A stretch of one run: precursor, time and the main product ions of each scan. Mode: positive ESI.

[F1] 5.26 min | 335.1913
strong (>30%): 335.1931
medium (5-30%): 317.1819 147.1209 333.1667 173.1399 211.1150 318.1902 91.0620 137.0650 203.0631 151.0461

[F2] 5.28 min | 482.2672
strong (>30%): 335.1924 353.2026
medium (5-30%): 317.1820 176.1111 289.1943 336.1949 354.2054 188.1472 158.1006 245.1676 86.1022
weak (<5%): 290.1977 279.1721 318.1864 177.1139 160.0794 169.1380 337.1947 355.2067 160.1184 120.0854 132.0846 333.1822 339.1853 371.2227 273.1599 319.1878 189.1506

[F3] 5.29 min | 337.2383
strong (>30%): 335.1933
medium (5-30%): 317.1818 337.2408 163.0812 123.0472 319.2192 229.0809 131.0919 147.0012 193.0905 277.1136 147.1248 303.2038 333.1812 318.1850 179.0885 189.0407

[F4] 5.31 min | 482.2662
strong (>30%): 335.1917 353.2028
medium (5-30%): 317.1829 336.1964 289.1926 176.1113 354.2065 188.1470
weak (<5%): 241.1582 158.0999 337.1984 318.1859 290.1970 86.1016 160.0809 355.2092 245.1661 177.1147 279.1713 132.0846 169.1367 333.1774 339.1836 463.3127 213.1679 120.0877 159.1082 147.1223

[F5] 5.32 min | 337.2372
strong (>30%): 335.1922
medium (5-30%): 317.1801 165.0946 337.2346 277.1182 147.0009 110.9782 318.1881 128.9898 119.0902 149.1027 163.0791
weak (<5%): 151.1202 164.0852 303.1828 143.0887

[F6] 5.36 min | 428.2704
strong (>30%): 355.2660
medium (5-30%): 85.0336 356.2689 373.2763 287.2253 411.2223 147.1214 325.2404 159.1213 161.1360 245.1570 247.1727 145.1056 213.1672 133.1053 374.2797 223.2080 199.1528 144.1057 119.0903 337.2549 353.2367 135.1213 393.2103 205.1974 107.0901
weak (<5%): 207.1410 261.1877

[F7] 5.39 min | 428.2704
strong (>30%): 355.2651
medium (5-30%): 356.2690 85.0338 287.2247 373.2770 411.2212 325.2386 147.1204 159.1206 245.1563 161.1373 213.1669 144.1054 135.1205 205.1984 145.1062 223.2096 412.2232 247.1717 199.1510 121.1061 107.0910 261.1891 337.2544
weak (<5%): 173.1379 227.1830 133.1043 353.2338

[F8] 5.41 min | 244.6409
strong (>30%): 224.1280 170.0816 107.0905 97.9729 206.1168
medium (5-30%): 169.0739 105.0744 131.0906 197.1085 215.1219 196.0979 145.1049 233.1321 159.1200 183.0893 115.9823 177.0910 81.0760 203.0621 146.1123 133.1058 144.0986 185.0522 193.0414 91.0603 167.0419 239.1822 95.0899

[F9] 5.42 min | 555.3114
strong (>30%): 555.3119
medium (5-30%): 85.0339 333.2097 144.1063 130.0906 274.1154 131.0743 122.0317 183.0697 119.0900 189.1682 455.3157 164.0409 334.2139 133.1055 355.2650 203.1834
weak (<5%): 394.2961 277.0913 426.2705 147.1210 553.2952 465.2576 378.2620 148.1022 243.1508 105.0756 187.1512

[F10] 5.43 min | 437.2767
strong (>30%): 335.1913 353.2031
medium (5-30%): 317.1819 267.2088 276.2016 336.1983 204.1802 354.2113 339.2307 381.3117 318.1862
weak (<5%): 333.1765 409.1822 355.2656 119.0899 277.2006 356.2715 147.1236 159.1222 161.1363 253.1949 321.2213 125.1011 93.0755 121.1044 207.1461

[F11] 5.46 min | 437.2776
strong (>30%): 335.1921 353.2030
medium (5-30%): 317.1821 336.1951 95.0921 107.0912 354.2076 267.2113
weak (<5%): 85.0359 351.1923 204.1789 333.1774 353.1592 149.1352 133.1073 161.1332 159.1196 145.1061 276.1992 339.2303 171.1194 367.2691 200.0287 136.0692 225.1679 318.1862 119.0916 109.1057

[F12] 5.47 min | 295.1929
strong (>30%): 123.0486
medium (5-30%): 224.1282 203.1151 174.0945 154.0782 163.0785 107.0892 145.0754 137.0649 233.1331 124.0516 149.0623 93.0751 105.0742 215.1231 271.1216
weak (<5%): 134.0639 177.0937 173.0893 231.0959 232.1389 121.1043 91.0595 153.0714 191.0627 133.0237 81.0761 277.1816

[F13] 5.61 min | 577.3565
strong (>30%): 577.3564 505.3358
medium (5-30%): 575.3403 494.3493 506.3422 503.3217 495.3542 333.2462
weak (<5%): 123.0490 504.3243 85.0333 334.2499 435.2727 496.3518 507.3438 305.2518 95.0914 501.2885 483.2837 507.2946 508.3427 144.1069 163.1506 538.2516 574.3505 157.1032 560.2308 383.3292

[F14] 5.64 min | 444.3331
strong (>30%): 444.3344 85.0335
medium (5-30%): 301.2373 442.3204 427.3214 339.2565 237.2244 133.1052 121.1046 149.1370 123.1206 119.0891 135.1195 144.1069 95.0914 109.1059 147.1211 337.2054 442.2768 340.2589 151.0764 335.1930 426.2036 409.3090 239.1836 111.0862 219.2151 353.2056

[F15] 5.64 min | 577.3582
strong (>30%): 577.3560 505.3360
medium (5-30%): 575.3423 506.3381 494.3503 503.3192
weak (<5%): 495.3535 575.2891 383.3335 365.3217 333.2437 507.3418 142.9422 141.0210 483.2816 504.3189 173.1382 505.2430 574.3484 334.2391 161.1371 123.0497 465.2555 501.2895 435.2795 496.3592 145.1091 341.1140

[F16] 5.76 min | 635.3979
strong (>30%): 635.3983
medium (5-30%): 563.3775 564.3815
weak (<5%): 536.2361 565.3846 537.2394

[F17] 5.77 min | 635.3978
strong (>30%): 635.3982
medium (5-30%): 563.3781 564.3801
weak (<5%): 536.2362 565.3843 537.2356

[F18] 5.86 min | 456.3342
strong (>30%): 413.2679 456.3328
medium (5-30%): 85.0340 367.2186 414.2727 335.1937 277.2184 135.1210 315.2576 133.1055 353.2022 447.2413 95.0905 149.1362 385.2272 161.1367 454.2818 121.1082 431.2752 144.1043
weak (<5%): 368.2204 107.0904 415.2815 165.0972 145.1065 147.1201 259.2065 445.2241

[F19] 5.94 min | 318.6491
strong (>30%): 282.0315 264.0216 204.0010 222.0119
medium (5-30%): 256.0554 210.0475 105.0743 238.0427 228.0579 300.0409 145.1072 240.0210 95.0928 239.1834 246.0107 131.0892 254.0356 199.1523 185.1336 283.0342 133.1033 107.0896 202.0198 147.1224 135.1211 161.1372 143.0925 213.1675

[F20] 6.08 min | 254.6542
strong (>30%): 225.1355 107.0898 93.0749 170.0826 130.0513 109.1060 177.0908 197.1063 91.0601 105.0749 150.0673 95.0913 143.0586 81.0749 133.1055 121.1061 119.0909 137.0596 189.0481 217.0765 178.0976 157.0748 239.0965 123.0437 203.0635
medium (5-30%): 147.1195 251.1016 184.0969

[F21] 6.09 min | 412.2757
strong (>30%): 357.2809
medium (5-30%): 358.2846 135.1210 161.1362 147.1204 395.2309 275.2028 215.1826 149.1369 109.1065 133.1059 247.1721 95.0898 221.1555 121.1063 175.1522 201.1666 261.1873 107.0900 189.1676 229.1997 249.1849 339.2707 119.0894 207.1406 163.1539 243.2149 145.1057

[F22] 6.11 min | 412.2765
strong (>30%): 357.2812
medium (5-30%): 358.2832 247.1719 135.1210 215.1820 175.1531 161.1374 149.1365 147.1209 395.2295 221.1573 275.2044 121.1059 109.1057 119.0902 195.1423 261.1874 133.1056 95.0898 159.1215 201.1680 249.1860 81.0759 107.0902 163.1529 187.1519 243.2145 321.2573

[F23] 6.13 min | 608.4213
strong (>30%): 357.2810 449.2589 358.2852
medium (5-30%): 447.2436 431.2485 467.2703 450.2619 468.2740 339.2725
weak (<5%): 465.2533 429.2314 432.2530 448.2460 275.2030 359.2884 247.1727 221.1572 161.1373 402.2629 412.2726 215.1833 195.1423 413.2367 411.2679 261.1897 149.1366 403.2704 163.1529

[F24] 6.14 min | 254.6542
strong (>30%): 225.1359 170.0819 93.0754 95.0897 217.0795 105.0757 133.1055 107.0904 203.0635 109.1061 91.0591 193.0432 121.1057 123.0434 161.1354 135.1208 147.1210 197.1069 119.0902 177.0900 163.0726 150.0661 143.0584 144.0659 207.0595 178.0980 81.0763 239.0993

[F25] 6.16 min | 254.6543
strong (>30%): 225.1356 107.0897 105.0748 170.0824 217.0784 95.0907 147.1215 109.1062 93.0752 177.0902 119.0894 81.0748 197.1056 215.0628 163.0749 184.0968 130.0497 189.0485 231.0928 193.0451 91.0587 175.0315
medium (5-30%): 216.1316 207.0577 185.0524 237.0842 239.0988 159.1202

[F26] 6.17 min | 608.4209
strong (>30%): 357.2807 449.2583
medium (5-30%): 358.2839 431.2483 467.2691 447.2423 450.2635
weak (<5%): 429.2306 468.2734 339.2724 165.0953 275.2017 432.2523 247.1722 413.2357 195.1404 465.2540 161.1366 359.2872 403.2704 448.2495 412.2775 149.1364 135.1203 402.2632 147.1205 451.2623 215.1805

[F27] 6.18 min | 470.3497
strong (>30%): 470.3500 85.0337
medium (5-30%): 277.2191 144.1058 278.2231 135.1216 449.2595 121.1061 361.2401 259.2099 147.1212 95.0914 149.1360 161.1362 159.1208 165.1321 145.1059 379.2529
weak (<5%): 93.0748 109.1060 431.2463 447.2462 241.1964 107.0913 97.1062 165.0925 467.2763 133.1060

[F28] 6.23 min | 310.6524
strong (>30%): 266.0367 248.0267 240.0576 123.0491 238.0431 220.0305 202.0212
medium (5-30%): 222.0470 230.0160 147.1205 267.0388 186.0277 107.0905 199.1534 145.1063 204.0368 284.0469 109.1067 119.0898 184.0115 213.1674 79.0617 157.1064 133.1045 173.1384 239.1838 131.0891 81.0762

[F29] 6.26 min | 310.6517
strong (>30%): 266.0375 248.0268 238.0416
medium (5-30%): 230.0146 220.0321 202.0213 240.0585 222.0492 204.0358 186.0257 267.0379 123.0483 239.1824 159.1225 105.0748 239.0473 145.1055 173.1388 199.1519 133.1037 107.0897 119.0906 184.0132 249.0295 147.1221 254.2054 284.0471 213.1672

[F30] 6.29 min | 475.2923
strong (>30%): 306.2824 475.2908
medium (5-30%): 449.2611 431.2475 307.2856 413.2373 439.2821 473.3246 165.0957 467.2720 450.2639 439.7816 432.2480
weak (<5%): 131.0759 149.1338 473.2751 395.2296 468.2686 447.2406 472.3643 133.1041 175.1535 163.0775 215.1857 294.1110 306.2180 166.0984 173.0963

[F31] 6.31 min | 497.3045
strong (>30%): 495.3100 497.3041
medium (5-30%): 461.2949 195.0079 367.2193 431.2501 449.2616 131.0750 461.7975
weak (<5%): 201.0975 165.0933 411.2545 462.3004 477.2996 353.2090 433.2810 159.1199 333.2462 327.1994 357.2850 184.0767 306.2815 105.0754 313.1822 191.1084 368.2224 107.0921 462.7974

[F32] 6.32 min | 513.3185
strong (>30%): 513.3201
medium (5-30%): 511.3036 493.2933 449.2597 413.2327
weak (<5%): 415.2807 431.2508 467.2685 414.2343 495.3058 131.0763 327.2001 362.2386 471.2836 121.1067 460.2184 510.3011 429.2371 118.0903 413.1889 447.2420 496.3136 355.2581 411.2545 124.0415 494.2935 450.2664 201.1048

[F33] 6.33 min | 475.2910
strong (>30%): 306.2819 475.2937 449.2592
medium (5-30%): 165.0952 431.2504 307.2826 439.2784 473.3300 467.2720 439.7826 413.2339 450.2597 131.0773 432.2519 173.1346 472.3559 119.0895 107.0889 135.1209 201.0983 203.1099 123.1201 109.1055 395.2321 161.1361
weak (<5%): 440.2787 177.0975 121.1055

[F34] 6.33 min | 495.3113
strong (>30%): 495.3105
medium (5-30%): 461.2923 327.1957 165.0944 367.2177 461.7966 201.1010 355.1892 333.2304
weak (<5%): 159.1198 184.0781 411.2591 493.3076 357.2811 230.1243 203.1124 223.1370 462.2977 412.2564 353.1965 413.2373 477.3076 433.2816 449.2697 131.0755 194.1128 275.1870 195.0024

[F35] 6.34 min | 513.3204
strong (>30%): 513.3193
medium (5-30%): 511.3034
weak (<5%): 449.2572 493.2933 413.2311 467.2650 415.2858 431.2496 495.3075 414.2286 494.3004 460.2096 510.2914 329.1765 447.2513 109.1054 131.0717 496.3111 439.2423 357.2858 362.2336 243.1056 275.1996 331.2625 263.1039 201.0984

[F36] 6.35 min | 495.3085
strong (>30%): 495.3097
medium (5-30%): 411.2512 461.2884 165.0948 327.1960 367.2150
weak (<5%): 449.2597 333.2430 412.2567 461.7946 493.3057 135.1201 355.1888 431.2538 184.0766 284.1631 477.2978 109.1069 368.2233 215.1837 385.2291 387.2728 104.1122 107.0929 121.1014 429.2692 357.2784 95.0899

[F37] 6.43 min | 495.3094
strong (>30%): 495.3089
medium (5-30%): 411.2523 327.1963
weak (<5%): 412.2576 165.0938 355.1926 449.2580 477.2949 478.3052 188.1495 335.1906 431.2486 367.2208 461.2957 328.1980 184.0746 493.2841 222.1294 105.0748 205.1270 356.1944 149.1349 123.1216 133.1051 137.1359 121.1035 413.2430 95.0894

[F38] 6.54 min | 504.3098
strong (>30%): 504.3108 468.3017
medium (5-30%): 468.8029 131.0736 195.0043 469.3056 502.3628 501.3593 201.0979
weak (<5%): 501.3138 230.1185 502.3210 175.1401 259.1404 327.1883 117.0949 181.0842 419.1725

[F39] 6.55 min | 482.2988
strong (>30%): 308.2980 482.2964
medium (5-30%): 309.3024 446.2893 446.7874 201.1000
weak (<5%): 131.0745 95.0902 351.1813 447.2884 230.1219 315.2354 307.2849 117.0993 411.3285 327.1732

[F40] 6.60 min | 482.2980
strong (>30%): 308.2975 482.2980
medium (5-30%): 309.3022 307.2880 446.2900
weak (<5%): 308.2572 446.7931 407.2226 425.2179 201.0992

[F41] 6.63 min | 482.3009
strong (>30%): 308.2976 482.2976
medium (5-30%): 309.3013 307.2861 446.7845 308.2481
weak (<5%): 333.2455 163.1550 480.3357 201.1659 463.3016

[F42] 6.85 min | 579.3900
strong (>30%): 367.3381 141.0225 385.3480 368.3420
medium (5-30%): 577.3587 241.1987 386.3509 255.2141 187.1525 577.8605 259.2112 369.3502 159.0339 149.1366 135.1208 201.1679 283.2438 147.1199 161.1371 109.1063 179.1837 215.1844 123.1212 273.2247 301.2546 189.1675 121.1062 257.2278

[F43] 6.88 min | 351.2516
strong (>30%): 98.9798 190.9894 208.9998 172.9792 116.9908
medium (5-30%): 233.0002 351.2565 147.1226 135.1193 349.2351 135.0013 123.0483 189.1662 175.1522 107.0897 251.0083 149.1115 123.1208 151.0428 161.1359 95.0896 121.1045 158.9991 105.0744 149.1387 119.0908 145.1045 133.1009

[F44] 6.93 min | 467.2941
strong (>30%): 467.2940
medium (5-30%): 292.3058 465.2924 135.1215 239.1443 293.3058 201.1002
weak (<5%): 107.0888 411.3621 438.7861

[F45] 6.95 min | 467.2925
strong (>30%): 467.2935
medium (5-30%): 292.2997 465.3006 165.0936 155.0153 241.1577 438.2930 133.1064 293.3089 337.2063

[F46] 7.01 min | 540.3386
strong (>30%): 540.3419 504.3322
medium (5-30%): 504.8289 131.0757 505.3344
weak (<5%): 259.1416 103.0809 201.1051 337.2151 95.0919 538.3333 505.8340 521.3279

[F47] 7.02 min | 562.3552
strong (>30%): 562.3529
medium (5-30%): 526.3450 526.8451 527.3478 131.0749
weak (<5%): 367.3314 230.1203 385.3467 509.3132 145.1047 526.7944 259.1415 559.3414 117.0948 241.1976 147.1210 273.2245 201.0978 369.3521 149.1381 513.2850 255.2125 141.0228 526.2869 133.1101 559.3997 215.1827 497.3235

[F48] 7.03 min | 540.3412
strong (>30%): 540.3402
medium (5-30%): 504.3302 504.8310 505.3321
weak (<5%): 131.0748 230.1201 511.3408 117.0954 223.1349 538.4475 504.7404 475.3034 175.1380

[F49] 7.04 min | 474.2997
strong (>30%): 474.3003 438.2878
medium (5-30%): 165.0944 438.7917 439.2925 133.1051 131.0736
weak (<5%): 203.1110 230.1223 177.0989 205.1219 139.0266 191.1105 259.1478 189.1308 201.1003 175.0776 194.1122 95.0903 117.0980 109.1056 93.0765 217.1299 232.1494

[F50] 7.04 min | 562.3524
strong (>30%): 562.3535
medium (5-30%): 526.3423 526.8474 367.3368
weak (<5%): 131.0753 527.3486 517.3167 175.1395 533.3468 117.0979 241.2007 149.1375 230.1207 95.0925 103.0803 335.1924 177.1682 135.1219 331.2048 497.3185 145.1066

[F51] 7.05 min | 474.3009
strong (>30%): 474.3010
medium (5-30%): 438.2906 165.0947 438.7878 230.1221 201.1004 131.0750
weak (<5%): 259.1429 439.2924 95.0891 181.0876 203.1101 145.1048 107.0878 109.1040 147.1200 439.7999 103.0788 229.1156 307.2011 135.1210

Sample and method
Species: Mus musculus
MS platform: impact
Extract: 50% methanol
Material: feces
Treatment: uninfected control
Method: LC-MS C18 positive ESI, maXis Impact
Health: healthy
Infection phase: post
Latitude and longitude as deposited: 32.84 N, 117.26 W
Time: day 17 post-infection
